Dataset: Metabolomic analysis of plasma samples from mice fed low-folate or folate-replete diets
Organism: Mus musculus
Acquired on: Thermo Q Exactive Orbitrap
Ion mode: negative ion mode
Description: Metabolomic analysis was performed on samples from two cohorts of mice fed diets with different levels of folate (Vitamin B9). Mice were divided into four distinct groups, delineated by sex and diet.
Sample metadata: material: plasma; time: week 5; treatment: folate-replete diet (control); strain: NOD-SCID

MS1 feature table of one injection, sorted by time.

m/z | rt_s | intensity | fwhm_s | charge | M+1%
180.067 | 595 | 2.4e4 | 22 | - | -
343.124 | 596 | 1.4e5 | 8 | - | -
365.106 | 596 | 1.2e5 | 8 | - | -
239.141 | 596 | 1.1e5 | 216 | - | -
320.012 | 596 | 8.0e4 | 8 | - | -
349.139 | 596 | 7.7e4 | 9 | - | -
456.000 | 596 | 4.5e4 | 13 | - | -
178.060 | 596 | 4.4e4 | 9 | - | -
371.120 | 596 | 4.4e4 | 9 | - | -
273.993 | 596 | 4.0e4 | 9 | - | -
169.025 | 596 | 3.3e4 | 9 | - | -
342.028 | 596 | 3.1e4 | 11 | - | -
299.104 | 596 | 2.9e4 | 8 | - | -
93.002 | 596 | 2.6e4 | 34 | - | -
533.977 | 596 | 2.5e4 | 9 | - | -
349.185 | 597 | 2.2e5 | 8 | 1 | 16
385.177 | 597 | 1.1e5 | 12 | 1 | 26
212.045 | 597 | 7.3e4 | 13 | - | -
393.149 | 597 | 7.1e4 | 9 | - | -
321.086 | 597 | 5.7e4 | 13 | - | -
157.062 | 597 | 5.3e4 | 11 | - | -
356.041 | 597 | 4.6e4 | 7 | - | -
254.062 | 597 | 4.3e4 | 12 | - | -
132.080 | 597 | 4.0e4 | 12 | - | -
870.592 | 597 | 2.3e4 | 63 | - | -
236.063 | 598 | 2.3e5 | 13 | - | -
426.032 | 598 | 1.4e5 | 13 | 1 | 24
302.035 | 598 | 1.1e5 | 14 | - | -
245.013 | 598 | 1.0e5 | 18 | - | -
177.041 | 598 | 8.0e4 | 23 | - | -
363.133 | 598 | 6.2e4 | 13 | - | -
175.086 | 598 | 4.6e4 | 11 | - | -
185.057 | 598 | 4.2e4 | 12 | - | -
415.131 | 598 | 4.1e4 | 6 | - | -
252.037 | 598 | 3.9e4 | 12 | - | -
328.059 | 598 | 3.9e4 | 40 | - | -
105.020 | 598 | 3.1e4 | 68 | - | -
370.037 | 598 | 2.8e4 | 13 | - | -
325.185 | 598 | 2.5e4 | 68 | - | -
82.030 | 598 | 2.4e4 | 13 | - | -
130.051 | 599 | 2.4e5 | 9 | - | -
125.900 | 599 | 1.8e5 | 18 | - | -
283.106 | 599 | 1.2e5 | 11 | - | -
107.934 | 599 | 9.0e4 | 225 | - | -
516.206 | 599 | 6.6e4 | 14 | - | -
156.031 | 599 | 3.5e4 | 20 | - | -
230.046 | 599 | 3.5e4 | 13 | - | -
318.010 | 599 | 3.5e4 | 12 | - | -
269.076 | 599 | 3.4e4 | 11 | - | -
385.115 | 599 | 2.7e4 | 9 | - | -
194.083 | 599 | 2.4e4 | 19 | - | -
296.018 | 599 | 2.3e4 | 11 | - | -
311.169 | 599 | 2.3e4 | 32 | - | -
300.050 | 601 | 1.3e5 | 12 | - | -
307.115 | 601 | 3.4e4 | 11 | - | -
125.061 | 601 | 2.8e4 | 205 | - | -
218.068 | 601 | 2.3e4 | 9 | - | -
887.565 | 601 | 2.2e4 | 33 | - | -
267.073 | 602 | 7.0e4 | 15 | - | -
339.094 | 602 | 3.5e4 | 15 | - | -
440.873 | 602 | 2.9e4 | 74 | - | -
185.046 | 602 | 2.9e4 | 23 | - | -
155.035 | 602 | 2.5e4 | 17 | - | -
412.075 | 602 | 2.3e4 | 43 | - | -
272.884 | 603 | 4.6e4 | 64 | - | -
139.052 | 603 | 3.3e4 | 122 | - | -
120.997 | 603 | 3.2e4 | 97 | - | -
334.119 | 603 | 2.7e4 | 5 | - | -
182.044 | 604 | 1.4e5 | 9 | - | -
142.051 | 604 | 9.5e4 | 14 | - | -
222.037 | 604 | 4.9e4 | 9 | - | -
181.012 | 604 | 3.1e4 | 8 | - | -
412.005 | 604 | 3.0e4 | 9 | - | -
288.008 | 604 | 2.5e4 | 7 | - | -
136.044 | 605 | 1.4e5 | 11 | 1 | 16
92.048 | 605 | 1.0e5 | 11 | - | -
133.028 | 605 | 8.9e4 | 11 | - | -
115.004 | 605 | 6.2e4 | 20 | - | -
199.016 | 605 | 6.1e4 | 9 | - | -
410.974 | 605 | 4.7e4 | 9 | - | -
162.049 | 605 | 3.7e4 | 14 | - | -
148.034 | 605 | 2.6e4 | 8 | - | -
297.072 | 605 | 2.2e4 | 5 | - | -
140.036 | 605 | 2.1e4 | 49 | - | -
205.833 | 606 | 1.7e5 | 135 | - | -
136.038 | 606 | 1.3e5 | 8 | - | -
388.984 | 606 | 9.2e4 | 11 | - | -
154.013 | 606 | 9.1e4 | 8 | - | -
119.017 | 606 | 6.0e4 | 12 | - | -
383.974 | 606 | 4.5e4 | 7 | - | -
139.045 | 606 | 3.2e4 | 9 | - | -
479.158 | 606 | 3.2e4 | 9 | - | -
242.962 | 606 | 3.0e4 | 72 | - | -
194.005 | 606 | 3.0e4 | 8 | - | -
624.148 | 606 | 2.8e4 | 18 | - | -
299.914 | 606 | 2.5e4 | 50 | - | -
466.961 | 606 | 2.2e4 | 8 | - | -
203.835 | 608 | 1.5e5 | 133 | - | -
264.988 | 608 | 3.0e4 | 8 | - | -
236.174 | 608 | 3.0e4 | 44 | - | -
390.951 | 608 | 2.7e4 | 17 | - | -
127.015 | 608 | 2.3e4 | 25 | - | -
135.945 | 609 | 3.8e4 | 55 | - | -
172.950 | 609 | 3.2e4 | 12 | - | -
243.049 | 609 | 2.1e4 | 7 | - | -
192.989 | 610 | 8.3e4 | 8 | - | -
326.962 | 610 | 7.5e4 | 10 | - | -
264.042 | 610 | 7.1e4 | 12 | - | -
248.984 | 610 | 6.3e4 | 11 | - | -
212.963 | 610 | 4.1e4 | 10 | - | -
404.939 | 610 | 2.7e4 | 7 | - | -
172.930 | 610 | 2.5e4 | 49 | - | -
372.867 | 610 | 2.4e4 | 26 | - | -
229.012 | 611 | 1.1e5 | 12 | - | -
288.910 | 611 | 7.9e4 | 31 | - | -
474.844 | 611 | 3.3e4 | 30 | - | -
241.095 | 611 | 2.9e4 | 10 | - | -
118.041 | 611 | 2.8e4 | 298 | - | -
221.067 | 611 | 2.7e4 | 30 | - | -
252.956 | 611 | 2.3e4 | 7 | - | -
223.135 | 611 | 2.3e4 | 29 | - | -
164.057 | 612 | 7.5e4 | 18 | - | -
411.091 | 612 | 6.4e4 | 56 | - | -
254.035 | 612 | 3.1e4 | 8 | - | -
138.942 | 612 | 3.1e4 | 80 | - | -
269.213 | 612 | 2.5e4 | 43 | - | -
137.941 | 612 | 2.5e4 | 11 | - | -
435.079 | 612 | 2.2e4 | 7 | - | -
206.047 | 614 | 9.1e4 | 52 | - | -
313.932 | 614 | 7.5e4 | 56 | - | -
406.904 | 614 | 7.5e4 | 80 | - | -
337.899 | 614 | 6.3e4 | 53 | - | -
268.087 | 614 | 4.1e4 | 11 | - | -
275.936 | 614 | 3.5e4 | 43 | - | -
269.104 | 614 | 2.4e4 | 36 | - | -
360.878 | 614 | 2.2e4 | 40 | - | -
233.925 | 615 | 2.4e5 | 39 | - | -
286.913 | 615 | 1.6e5 | 57 | - | -
206.951 | 615 | 5.6e4 | 50 | - | -
364.890 | 615 | 4.3e4 | 19 | - | -
77.970 | 615 | 3.6e4 | 92 | - | -
287.912 | 615 | 3.1e4 | 23 | - | -
209.935 | 615 | 2.9e4 | 63 | - | -
370.870 | 616 | 1.4e5 | 31 | 1 | 28
293.892 | 616 | 1.2e5 | 31 | - | -
294.889 | 616 | 8.7e4 | 30 | - | -
311.902 | 616 | 7.2e4 | 36 | - | -
312.900 | 616 | 6.3e4 | 25 | - | -
363.984 | 616 | 4.3e4 | 18 | - | -
281.151 | 616 | 3.2e4 | 167 | - | -
343.065 | 616 | 3.0e4 | 21 | - | -
262.908 | 616 | 3.0e4 | 48 | - | -
235.922 | 616 | 2.5e4 | 15 | - | -
194.906 | 617 | 1.7e5 | 84 | - | -
234.922 | 617 | 1.7e5 | 36 | - | -
467.142 | 617 | 7.2e4 | 30 | 1 | 24
318.069 | 617 | 6.5e4 | 11 | - | -
74.994 | 617 | 4.8e4 | 82 | - | -
441.962 | 617 | 2.8e4 | 18 | - | -
352.859 | 617 | 2.5e4 | 23 | - | -
196.904 | 617 | 2.1e4 | 18 | - | -
296.087 | 618 | 2.2e5 | 11 | 1 | 13
198.955 | 618 | 2.0e5 | 173 | - | -
358.882 | 618 | 1.3e5 | 50 | - | -
190.019 | 618 | 9.8e4 | 19 | - | -
219.940 | 618 | 2.5e4 | 33 | - | -
256.094 | 620 | 3.9e4 | 11 | - | -
277.932 | 620 | 2.6e4 | 59 | - | -
112.041 | 621 | 1.6e5 | 20 | - | -
203.068 | 621 | 1.2e5 | 10 | - | -
166.015 | 621 | 9.0e4 | 10 | - | -
185.057 | 621 | 8.8e4 | 10 | - | -
357.105 | 621 | 8.1e4 | 12 | - | -
210.029 | 621 | 6.6e4 | 10 | - | -
232.011 | 621 | 5.6e4 | 10 | - | -
436.859 | 621 | 4.7e4 | 50 | - | -
139.040 | 621 | 2.3e4 | 11 | - | -
259.023 | 621 | 2.2e4 | 6 | - | -
156.944 | 622 | 1.9e5 | 49 | - | -
303.132 | 622 | 1.8e5 | 10 | 1 | 16
122.968 | 622 | 1.2e5 | 80 | - | -
193.036 | 622 | 8.4e4 | 14 | - | -
122.025 | 622 | 5.8e4 | 15 | - | -
225.050 | 622 | 4.9e4 | 11 | - | -
136.937 | 622 | 4.6e4 | 44 | - | -
78.959 | 622 | 4.1e4 | 21 | - | -
141.067 | 622 | 3.5e4 | 19 | - | -
325.114 | 622 | 3.4e4 | 10 | - | -
115.044 | 622 | 3.2e4 | 15 | - | -
243.099 | 622 | 3.1e4 | 15 | - | -
290.030 | 622 | 2.8e4 | 50 | - | -
279.164 | 622 | 2.7e4 | 62 | - | -
391.909 | 622 | 2.4e4 | 14 | - | -
73.030 | 623 | 1.5e5 | 33 | - | -
335.903 | 623 | 7.3e4 | 68 | - | -
251.004 | 623 | 5.7e4 | 11 | - | -
398.874 | 623 | 4.6e4 | 48 | - | -
328.982 | 623 | 3.4e4 | 7 | - | -
152.972 | 623 | 3.0e4 | 52 | - | -
178.935 | 623 | 2.8e4 | 46 | - | -
